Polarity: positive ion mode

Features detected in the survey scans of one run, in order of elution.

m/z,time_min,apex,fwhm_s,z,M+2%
116.977,8.43,1.2e1,9,-,-
301.871,8.45,1.0e1,8,-,-
211.444,8.45,9.1e0,10,-,-
128.042,8.45,9.1e0,23,-,-
297.099,8.47,1.3e1,7,-,-
208.952,8.47,5.5e0,13,-,-
100.572,8.47,4.1e0,7,-,-
179.996,8.47,4.1e0,7,-,-
149.029,8.49,4.1e0,12,-,-
275.882,8.49,3.9e0,8,-,-
178.998,8.50,1.6e1,10,-,-
158.012,8.50,1.4e1,13,-,-
244.906,8.50,1.1e1,9,-,-
241.898,8.52,1.4e1,9,-,-
156.996,8.52,8.8e0,9,-,-
298.877,8.54,1.2e1,7,-,-
247.903,8.54,4.1e0,6,-,-
101.078,8.55,1.3e1,8,-,-
391.301,8.55,1.2e1,6,-,-
171.157,8.57,8.1e0,15,-,-
223.075,8.59,1.5e1,7,-,-
108.522,8.59,1.4e1,15,-,-
100.585,8.59,3.0e0,6,-,-
161.976,8.60,1.1e1,9,-,-
201.013,8.60,3.0e0,7,-,-
147.946,8.62,1.7e1,6,-,-
153.969,8.62,1.7e1,30,-,-
126.973,8.62,1.4e1,6,-,-
250.872,8.62,1.3e1,9,-,-
156.975,8.62,1.0e1,9,-,-
297.105,8.66,1.4e1,9,-,-
186.931,8.66,8.4e0,9,-,-
302.877,8.67,1.2e1,5,-,-
124.968,8.67,1.0e1,22,-,-
155.973,8.67,5.1e0,6,-,-
224.006,8.69,1.1e1,15,-,-
116.977,8.71,1.3e1,10,-,-
103.968,8.71,9.1e0,8,-,-
171.164,8.72,9.1e0,8,-,-
106.916,8.74,6.1e0,13,-,-
118.968,8.76,1.4e1,13,-,-
313.919,8.76,1.2e1,14,-,-
303.877,8.76,7.1e0,9,-,-
144.971,8.77,1.2e1,9,-,-
158.014,8.77,1.2e1,6,-,-
110.986,8.79,8.3e0,9,-,-
186.003,8.79,7.1e0,10,-,-
183.972,8.79,7.1e0,9,-,-
181.935,8.81,1.3e1,11,-,-
291.901,8.81,1.1e1,5,-,-
143.002,8.83,1.3e1,11,-,-
159.977,8.83,1.1e1,10,-,-
102.019,8.83,6.6e0,15,-,-
223.996,8.83,5.1e0,9,-,-
100.577,8.83,4.1e0,9,-,-
241.902,8.84,1.5e1,14,-,-
102.092,8.86,4.1e0,13,-,-
142.969,8.88,9.1e0,10,-,-
100.967,8.89,1.3e1,9,-,-
100.938,8.89,5.1e0,8,-,-
135.937,8.89,4.1e0,8,-,-
250.877,8.91,9.1e0,10,-,-
266.905,8.91,6.1e0,11,-,-
179.999,8.91,5.1e0,8,-,-
111.526,8.93,1.1e1,15,-,-
109.519,8.93,8.4e0,14,-,-
179.080,8.93,8.1e0,26,-,-
111.972,8.93,7.1e0,16,-,-
106.911,8.93,7.1e0,9,-,-
263.912,8.93,7.1e0,9,-,-
102.102,8.93,4.2e0,8,-,-
102.513,8.94,1.4e1,15,-,-
183.937,8.96,1.0e1,8,-,-
196.002,8.98,6.1e0,9,-,-
445.796,8.98,5.1e0,9,-,-
102.092,8.98,4.1e0,13,-,-
100.338,8.98,3.0e0,9,-,-
147.948,9.01,1.5e1,6,-,-
101.080,9.03,1.4e1,4,-,-
272.893,9.03,7.1e0,8,-,-
130.976,9.05,1.5e1,26,-,-
125.971,9.06,1.5e1,5,-,-
103.967,9.06,1.2e1,10,-,-
149.040,9.06,9.1e0,8,-,-
204.981,9.06,4.1e0,9,-,-
467.251,9.08,1.8e1,6,-,-
185.930,9.08,1.7e1,10,-,-
409.193,9.08,1.5e1,7,-,-
102.098,9.08,6.1e0,9,-,-
122.074,9.08,5.4e0,6,-,-
156.978,9.11,1.6e1,11,-,-
109.517,9.11,5.1e0,8,-,-
241.896,9.13,1.6e1,12,-,-
369.192,9.13,1.4e1,12,-,-
102.511,9.13,1.2e1,14,-,-
241.899,9.15,1.7e1,20,-,-
135.984,9.15,1.5e1,4,-,-
116.979,9.15,8.6e0,15,-,-
482.119,9.15,6.1e0,7,-,-
124.966,9.17,1.2e1,10,-,-
251.031,9.17,6.1e0,9,-,-
111.529,9.18,1.0e1,5,-,-
117.940,9.18,9.7e0,9,-,-
177.070,9.18,7.1e0,9,-,-
146.967,9.20,7.1e0,12,-,-
161.979,9.20,7.1e0,14,-,-
303.871,9.22,9.4e0,14,-,-
101.076,9.22,9.1e0,8,-,-
133.941,9.22,5.1e0,10,-,-
100.624,9.22,3.0e0,7,-,-
116.970,9.23,1.7e1,5,-,-
281.119,9.23,1.4e1,8,-,-
128.038,9.23,1.0e1,21,-,-
153.131,9.23,6.6e0,6,-,-
405.230,9.25,1.5e1,6,-,-
110.981,9.25,8.1e0,10,-,-
517.095,9.25,3.0e0,11,-,-
111.525,9.27,1.4e1,16,-,-
211.441,9.27,7.5e0,28,-,-
245.893,9.28,1.6e1,13,-,-
118.970,9.28,1.0e1,15,-,-
109.975,9.28,9.1e0,12,-,-
108.521,9.32,1.5e1,8,-,-
145.935,9.32,1.0e1,17,-,-
158.011,9.35,1.6e1,18,-,-
185.996,9.35,1.3e1,14,-,-
267.917,9.35,1.0e1,11,-,-
126.970,9.35,9.6e0,16,-,-
188.989,9.35,7.8e0,9,-,-
180.003,9.37,5.1e0,13,-,-
102.017,9.39,9.1e0,10,-,-
184.939,9.40,1.7e1,7,-,-
118.967,9.40,8.1e0,10,-,-
291.906,9.42,1.5e1,7,-,-
114.971,9.42,1.3e1,7,-,-
111.977,9.42,6.1e0,8,-,-
285.922,9.42,5.1e0,7,-,-
130.972,9.44,1.2e1,8,-,-
124.962,9.44,1.1e1,5,-,-
108.913,9.44,5.1e0,8,-,-
185.933,9.45,1.6e1,14,-,-
295.913,9.45,6.1e0,8,-,-
293.901,9.47,1.0e1,14,-,-
149.940,9.51,1.3e1,11,-,-
133.936,9.51,1.0e1,6,-,-
117.939,9.52,9.7e0,11,-,-
144.974,9.52,9.1e0,19,-,-
155.979,9.52,7.1e0,14,-,-
108.969,9.54,1.7e1,46,-,-
100.143,9.54,5.1e0,6,-,-
100.095,9.56,5.1e0,9,-,-
300.872,9.57,1.2e1,7,-,-
143.002,9.59,1.8e1,10,-,-
153.970,9.59,1.5e1,8,-,-
181.938,9.61,1.6e1,7,-,-
189.941,9.61,1.3e1,14,-,-
159.977,9.64,1.0e1,6,-,-
149.038,9.64,7.1e0,10,-,-
149.945,9.66,1.4e1,8,-,-
109.973,9.66,1.3e1,12,-,-
189.937,9.68,1.0e1,9,-,-
291.908,9.69,1.1e1,12,-,-
100.938,9.69,4.2e0,12,-,-
295.900,9.71,7.1e0,6,-,-
289.882,9.71,5.1e0,8,-,-
181.935,9.73,1.3e1,5,-,-
108.523,9.74,1.6e1,26,-,-
250.878,9.74,1.0e1,7,-,-
281.064,9.74,7.2e0,8,-,-
109.108,9.74,4.1e0,14,-,-
142.971,9.76,1.4e1,4,-,-
116.980,9.76,1.2e1,5,-,-
126.978,9.76,1.0e1,6,-,-
202.434,9.76,6.1e0,6,-,-
245.895,9.78,1.3e1,11,-,-
113.025,9.78,5.1e0,6,-,-
153.133,9.79,8.6e0,16,-,-
133.941,9.79,7.1e0,4,-,-
171.156,9.79,5.1e0,5,-,-
106.911,9.79,4.1e0,13,-,-
153.967,9.81,1.6e1,7,-,-
117.937,9.81,9.4e0,10,-,-
102.514,9.83,1.6e1,18,-,-
158.017,9.83,9.1e0,8,-,-
119.968,9.85,1.5e1,22,-,-
224.001,9.85,5.1e0,7,-,-
128.040,9.86,9.1e0,5,-,-
124.967,9.88,1.1e1,12,-,-
199.194,9.88,6.1e0,6,-,-
109.520,9.88,5.1e0,12,-,-
297.101,9.91,1.5e1,20,-,-
391.306,9.91,1.3e1,16,-,-
101.075,9.91,1.3e1,7,-,-
111.530,9.93,6.1e0,10,-,-
195.932,9.93,4.1e0,5,-,-
109.976,9.95,1.3e1,21,-,-
181.938,9.95,1.2e1,9,-,-
161.977,9.95,8.1e0,18,-,-
209.200,9.96,1.5e1,27,-,-
103.971,9.96,7.0e0,5,-,-
113.023,9.96,5.1e0,11,-,-
129.132,10.00,6.1e0,11,-,-
128.961,10.02,1.3e1,22,-,-
157.002,10.02,5.1e0,4,-,-
250.876,10.03,9.1e0,10,-,-
260.896,10.05,7.1e0,9,-,-
183.938,10.07,1.2e1,8,-,-
236.948,10.07,5.1e0,8,-,-
133.936,10.07,4.1e0,8,-,-
224.001,10.10,1.0e1,10,-,-
223.078,10.10,7.1e0,5,-,-
106.914,10.10,5.1e0,15,-,-
101.435,10.10,4.1e0,6,-,-
100.962,10.12,1.8e1,13,-,-
293.906,10.12,7.1e0,11,-,-
181.938,10.13,1.7e1,14,-,-
291.905,10.13,1.0e1,9,-,-
147.941,10.15,1.6e1,15,-,-
245.900,10.15,1.6e1,11,-,-
284.935,10.15,7.1e0,11,-,-
211.444,10.15,6.1e0,9,-,-
208.958,10.15,4.1e0,5,-,-
119.966,10.19,1.4e1,8,-,-
142.001,10.19,1.2e1,13,-,-
257.864,10.19,6.1e0,10,-,-
441.806,10.19,3.0e0,6,-,-
124.969,10.20,1.0e1,13,-,-
291.910,10.20,7.1e0,6,-,-
211.440,10.22,3.0e0,8,-,-
135.978,10.24,1.7e1,14,-,-
297.260,10.24,1.3e1,16,-,-
199.183,10.25,1.0e1,11,-,-
121.110,10.25,8.1e0,8,-,-
144.999,10.25,5.1e0,13,-,-
100.965,10.27,1.7e1,14,-,-
179.004,10.27,1.3e1,11,-,-
189.933,10.27,1.2e1,9,-,-
149.143,10.27,4.1e0,10,-,-
116.974,10.29,1.4e1,6,-,-
391.304,10.29,1.0e1,9,-,-
101.079,10.29,9.1e0,9,-,-
118.968,10.29,8.1e0,7,-,-
171.153,10.29,6.1e0,4,-,-
102.512,10.30,1.2e1,20,-,-
128.964,10.30,1.2e1,9,-,-
111.976,10.32,4.1e0,8,-,-
211.939,10.36,4.1e0,8,-,-
221.095,10.36,3.0e0,7,-,-
141.995,10.37,1.6e1,11,-,-
103.971,10.37,5.2e0,8,-,-
100.313,10.37,4.1e0,9,-,-
100.623,10.41,4.1e0,9,-,-
420.808,10.42,3.0e0,6,-,-
108.969,10.44,1.3e1,34,-,-
116.977,10.46,1.5e1,10,-,-
189.941,10.46,1.1e1,13,-,-
135.936,10.46,9.5e0,10,-,-
108.916,10.46,9.1e0,12,-,-
100.419,10.46,6.1e0,7,-,-
180.006,10.46,3.0e0,8,-,-
223.074,10.47,8.1e0,9,-,-
176.970,10.47,6.1e0,7,-,-
155.981,10.47,6.1e0,23,-,-
189.935,10.49,1.0e1,14,-,-
106.913,10.49,5.1e0,10,-,-
181.942,10.51,1.1e1,8,-,-
100.582,10.53,3.0e0,9,-,-
109.973,10.54,1.1e1,8,-,-
368.321,10.54,1.0e1,7,-,-
146.964,10.54,9.1e0,12,-,-
256.930,10.54,4.1e0,9,-,-
293.900,10.56,1.1e1,12,-,-
178.999,10.58,1.7e1,10,-,-
103.967,10.58,1.3e1,7,-,-
110.983,10.58,1.0e1,21,-,-
111.978,10.58,9.1e0,8,-,-
100.968,10.59,1.5e1,17,-,-
126.974,10.59,1.1e1,7,-,-
124.964,10.61,7.1e0,11,-,-
133.935,10.63,8.1e0,8,-,-
106.917,10.64,5.1e0,7,-,-
112.962,10.68,8.1e0,8,-,-
100.962,10.70,1.7e1,11,-,-
135.978,10.70,1.6e1,28,-,-
101.078,10.70,1.5e1,24,-,-
109.978,10.70,1.1e1,17,-,-
171.160,10.70,7.0e0,7,-,-
391.305,10.71,1.6e1,8,-,-
291.906,10.71,1.1e1,9,-,-
113.021,10.71,9.1e0,11,-,-
108.967,10.73,7.1e0,10,-,-
181.934,10.75,1.5e1,15,-,-
119.969,10.75,1.3e1,20,-,-
124.971,10.75,6.1e0,12,-,-
211.447,10.76,7.1e0,12,-,-
179.080,10.78,7.1e0,9,-,-
153.968,10.80,1.5e1,17,-,-
128.960,10.80,1.4e1,15,-,-
109.519,10.80,7.1e0,20,-,-
128.040,10.81,1.0e1,17,-,-
281.071,10.81,9.1e0,12,-,-
100.672,10.81,5.1e0,5,-,-
244.899,10.83,5.8e0,5,-,-
181.939,10.87,1.3e1,14,-,-
125.971,10.88,1.7e1,21,-,-
119.965,10.88,1.3e1,14,-,-
224.003,10.88,1.1e1,7,-,-
158.010,10.90,9.1e0,5,-,-
112.520,10.90,8.1e0,8,-,-
124.971,10.92,8.1e0,12,-,-
126.969,10.92,7.1e0,8,-,-
131.938,10.92,4.1e0,11,-,-
185.998,10.95,9.1e0,9,-,-
100.323,10.95,3.0e0,6,-,-
185.932,10.97,1.6e1,10,-,-
100.344,10.97,5.1e0,6,-,-
100.966,10.98,1.4e1,15,-,-
189.940,10.98,1.1e1,9,-,-
158.017,10.98,6.1e0,8,-,-
146.968,11.00,5.1e0,10,-,-
133.939,11.02,8.1e0,23,-,-
159.981,11.02,6.1e0,6,-,-
153.134,11.04,8.1e0,11,-,-
128.037,11.04,8.1e0,6,-,-
266.907,11.04,4.1e0,11,-,-
391.305,11.05,1.3e1,18,-,-
252.877,11.07,7.1e0,10,-,-
184.936,11.09,1.5e1,30,-,-
149.947,11.09,1.4e1,18,-,-
185.935,11.09,1.3e1,9,-,-
128.966,11.09,1.1e1,10,-,-
181.939,11.10,1.4e1,11,-,-
153.974,11.10,1.0e1,7,-,-
103.967,11.10,7.1e0,5,-,-
112.967,11.12,1.6e1,22,-,-
250.877,11.12,9.1e0,11,-,-
158.011,11.12,8.1e0,9,-,-
119.967,11.14,1.3e1,6,-,-
102.015,11.14,8.5e0,7,-,-
133.939,11.14,8.1e0,23,-,-
201.990,11.14,5.1e0,10,-,-
102.971,11.16,8.1e0,14,-,-
211.441,11.16,5.1e0,10,-,-
109.979,11.17,1.2e1,14,-,-
100.657,11.17,6.1e0,7,-,-
108.523,11.21,1.4e1,27,-,-
202.432,11.21,4.1e0,5,-,-
110.976,11.22,7.1e0,9,-,-
176.968,11.24,4.1e0,9,-,-
102.512,11.26,1.3e1,26,-,-
171.164,11.26,5.2e0,15,-,-
114.971,11.27,1.6e1,8,-,-
119.961,11.27,1.1e1,6,-,-
155.016,11.27,4.1e0,8,-,-
250.881,11.29,1.0e1,10,-,-
109.974,11.29,8.3e0,18,-,-
189.943,11.31,1.0e1,11,-,-
130.973,11.33,1.1e1,10,-,-
224.001,11.33,5.1e0,7,-,-
106.914,11.33,5.1e0,10,-,-
181.936,11.34,1.4e1,8,-,-
111.525,11.34,1.4e1,21,-,-
125.971,11.34,1.2e1,18,-,-
189.936,11.34,1.2e1,12,-,-
149.034,11.34,9.5e0,6,-,-
118.968,11.34,7.1e0,8,-,-
153.969,11.36,1.2e1,20,-,-
188.993,11.36,7.1e0,7,-,-
176.963,11.41,6.1e0,11,-,-
100.073,11.41,6.1e0,11,-,-
135.982,11.43,1.6e1,6,-,-
287.872,11.43,5.1e0,11,-,-
179.004,11.44,8.1e0,7,-,-
211.439,11.44,7.5e0,6,-,-
114.076,11.44,3.0e0,10,-,-
245.899,11.46,1.7e1,11,-,-
112.967,11.48,1.5e1,11,-,-
156.997,11.50,1.2e1,16,-,-
149.996,11.50,5.1e0,10,-,-
185.932,11.53,1.1e1,9,-,-
281.065,11.53,1.0e1,11,-,-
202.437,11.53,6.1e0,13,-,-
111.978,11.53,5.1e0,12,-,-
140.959,11.55,1.4e1,13,-,-
114.972,11.56,1.3e1,6,-,-
153.136,11.56,1.1e1,5,-,-
116.976,11.58,1.4e1,7,-,-
108.970,11.58,1.0e1,29,-,-
130.974,11.58,9.0e0,6,-,-
102.016,11.58,5.1e0,6,-,-
119.965,11.61,1.1e1,10,-,-
126.977,11.61,8.1e0,8,-,-
109.523,11.63,7.1e0,10,-,-
155.009,11.63,6.1e0,13,-,-
247.897,11.63,5.1e0,9,-,-
147.949,11.65,1.6e1,10,-,-
128.964,11.65,1.2e1,18,-,-
110.986,11.65,6.0e0,16,-,-
109.977,11.67,1.1e1,11,-,-
174.965,11.67,8.1e0,13,-,-
